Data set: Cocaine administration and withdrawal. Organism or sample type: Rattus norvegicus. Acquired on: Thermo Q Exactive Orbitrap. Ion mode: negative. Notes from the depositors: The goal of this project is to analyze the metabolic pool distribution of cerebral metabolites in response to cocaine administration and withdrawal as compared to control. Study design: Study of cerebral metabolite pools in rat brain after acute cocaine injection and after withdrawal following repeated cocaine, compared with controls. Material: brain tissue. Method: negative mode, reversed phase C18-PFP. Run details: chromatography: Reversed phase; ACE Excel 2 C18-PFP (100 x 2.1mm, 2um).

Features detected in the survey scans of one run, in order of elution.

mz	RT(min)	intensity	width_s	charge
198.2	3.79	1.1e4	2	-
872.7	3.79	7.9e3	3	1
973.9	3.80	2.0e4	3	-
969.4	3.80	1.4e4	2	-
780.1	3.80	1.4e4	3	-
430.3	3.80	8.1e3	2	-
397.2	3.80	6.5e3	2	-
330.2	3.80	5.8e3	2	-
831.3	3.81	1.6e4	3	-
590.4	3.81	7.0e3	1	1
589.2	3.81	5.7e3	2	-
764.5	3.82	8.3e3	3	-
228.3	3.83	7.8e3	3	-
765.1	3.83	7.4e3	4	-
479.3	3.83	5.8e3	2	-
532.4	3.84	1.7e4	2	-
657.4	3.84	1.0e4	4	-
698.3	3.85	2.8e4	2	-
988.2	3.85	1.9e4	4	1
281.2	3.85	1.5e4	3	1
987.4	3.85	1.4e4	4	-
601.4	3.85	1.2e4	2	1
708.3	3.85	1.0e4	2	-
931.2	3.85	1.0e4	3	-
661.4	3.85	7.4e3	2	-
558.4	3.85	7.0e3	2	-
987.7	3.86	2.4e4	4	1
998.7	3.86	1.3e4	2	1
494.1	3.86	6.9e3	3	1
249.1	3.86	6.8e3	3	-
637.6	3.86	5.8e3	2	-
364.2	3.87	2.3e4	2	1
599.0	3.87	1.8e4	2	-
749.0	3.87	1.8e4	5	-
940.7	3.87	5.8e3	2	-
860.5	3.88	1.0e4	3	-
363.2	3.88	7.1e3	3	-
745.5	3.88	6.8e3	3	-
317.2	3.88	5.8e3	2	-
346.1	3.88	2.2e4	2	-
744.8	3.88	1.3e4	2	-
570.3	3.88	1.1e4	2	1
808.5	3.88	8.2e3	3	-
477.4	3.89	3.5e4	2	1
499.3	3.89	9.8e3	2	1
430.3	3.89	9.2e3	2	1
698.0	3.89	8.8e3	2	-
814.1	3.89	6.3e3	3	-
995.2	3.89	5.6e3	4	-
250.6	3.91	2.2e4	2	-
411.3	3.91	9.6e3	1	-
994.7	3.91	8.9e3	3	1
636.3	3.91	7.2e3	3	-
350.2	3.92	5.8e3	2	-
809.6	3.93	1.4e4	3	1
885.0	3.93	1.2e4	2	-
720.8	3.93	8.6e3	2	-
373.3	3.93	7.8e3	3	-
518.3	3.93	6.0e3	4	-
309.2	3.93	5.7e3	4	-
586.2	3.93	9.4e3	2	-
852.7	3.94	1.2e4	3	-
639.4	3.94	1.1e4	3	-
483.3	3.94	1.0e4	3	1
782.0	3.94	8.3e3	4	-
810.2	3.94	7.9e3	4	-
758.5	3.94	7.3e3	3	-
853.2	3.95	7.1e3	3	-
629.7	3.96	1.8e4	2	-
544.0	3.96	1.6e4	3	-
787.3	3.96	1.3e4	3	-
731.7	3.96	1.1e4	3	-
849.4	3.96	1.0e4	3	-
992.3	3.96	8.5e3	3	-
636.9	3.96	6.5e3	4	-
974.9	3.97	3.0e4	2	-
980.9	3.97	2.4e4	3	1
265.0	3.97	1.6e4	2	1
991.7	3.97	7.7e3	3	1
411.2	3.97	6.3e3	3	-
975.3	3.98	3.3e4	3	1
584.7	3.98	1.4e4	3	-
834.5	3.98	8.3e3	2	-
329.3	3.98	5.8e3	2	-
242.2	3.98	1.4e4	2	-
469.4	3.98	6.2e3	4	1
274.1	3.99	1.6e4	3	1
895.3	4.00	5.7e3	3	-
444.3	4.01	1.8e4	2	1
862.6	4.01	1.6e4	3	1
646.8	4.01	1.1e4	2	-
298.2	4.01	9.8e3	2	1
896.1	4.01	7.6e3	2	1
350.3	4.01	6.5e3	3	-
930.4	4.02	2.6e4	3	1
767.1	4.02	9.6e3	3	-
791.5	4.02	9.3e3	3	-
574.5	4.03	2.0e4	2	1
697.9	4.03	1.7e4	3	1
806.6	4.03	6.4e3	4	-
